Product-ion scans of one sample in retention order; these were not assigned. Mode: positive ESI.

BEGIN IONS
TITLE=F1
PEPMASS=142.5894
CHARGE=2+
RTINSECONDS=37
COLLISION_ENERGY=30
67.0547 8
72.9375 6
83.0425 12
83.0606 7
84.0810 41
90.9479 5
110.0713 100
111.0744 6
113.9638 12
130.0864 5
131.9746 7
155.0931 4
END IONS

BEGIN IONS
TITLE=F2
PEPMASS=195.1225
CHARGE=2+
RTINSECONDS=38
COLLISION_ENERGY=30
70.0293 10
84.0810 100
88.0394 34
89.0598 50
107.0702 4
109.9591 5
129.1021 32
129.5938 17
130.0864 17
133.0860 10
147.1125 10
157.0968 5
177.1637 7
195.1219 6
END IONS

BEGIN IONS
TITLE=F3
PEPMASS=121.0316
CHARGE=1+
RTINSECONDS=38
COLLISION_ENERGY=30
54.1779 71
69.7523 90
70.2400 100
75.7496 89
END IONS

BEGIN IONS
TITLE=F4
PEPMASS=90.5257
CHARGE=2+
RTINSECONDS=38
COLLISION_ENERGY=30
56.9654 100
60.0450 15
67.5104 16
73.0847 4
74.9757 4
76.5155 60
79.0182 11
85.5206 31
88.0044 7
88.0232 22
97.0096 7
97.0284 6
100.0243 6
115.9641 10
133.9746 5
END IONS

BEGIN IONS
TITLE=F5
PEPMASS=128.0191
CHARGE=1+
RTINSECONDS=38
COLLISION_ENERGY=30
50.6351 55
55.3348 56
70.5873 81
96.0413 49
97.4241 69
128.0195 100
END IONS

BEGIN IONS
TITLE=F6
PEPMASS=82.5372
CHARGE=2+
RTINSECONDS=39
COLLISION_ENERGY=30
56.9654 6
62.0243 6
71.0295 100
71.5301 14
72.0283 6
80.0346 23
82.5373 17
100.0242 15
118.0348 6
END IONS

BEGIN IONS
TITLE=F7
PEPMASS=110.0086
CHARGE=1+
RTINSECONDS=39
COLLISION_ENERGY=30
51.1056 65
60.3655 72
62.3408 65
70.2690 100
86.2244 82
86.8170 67
93.6827 69
END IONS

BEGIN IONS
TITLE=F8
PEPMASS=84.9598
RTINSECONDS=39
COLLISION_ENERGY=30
56.9654 53
69.0704 2
71.9523 17
84.9598 100
END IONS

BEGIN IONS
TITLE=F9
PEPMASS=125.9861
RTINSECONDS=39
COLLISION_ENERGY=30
84.9598 100
88.0235 6
98.0443 5
102.9704 16
END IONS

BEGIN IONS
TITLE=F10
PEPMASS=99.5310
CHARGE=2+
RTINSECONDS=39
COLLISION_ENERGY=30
53.0391 15
55.0548 72
56.0501 81
56.9654 82
58.0658 17
60.0449 17
70.5378 16
72.0812 23
76.5156 28
78.0063 13
79.0546 38
81.0701 95
82.0142 24
82.0653 16
83.0859 62
84.0448 29
85.0723 14
85.4697 14
88.3315 14
97.0093 20
118.0348 100
126.0584 17
END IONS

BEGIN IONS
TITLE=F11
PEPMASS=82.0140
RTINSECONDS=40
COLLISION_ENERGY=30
56.9654 46
62.0243 6
71.0295 100
80.0346 21
82.0140 4
END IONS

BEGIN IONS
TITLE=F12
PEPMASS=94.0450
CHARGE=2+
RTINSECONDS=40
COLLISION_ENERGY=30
62.0243 4
71.0295 100
71.5300 13
72.0283 6
80.0347 34
80.5352 4
82.5373 24
100.0242 6
END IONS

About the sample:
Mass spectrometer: Thermo Scientific Q Exactive Plus
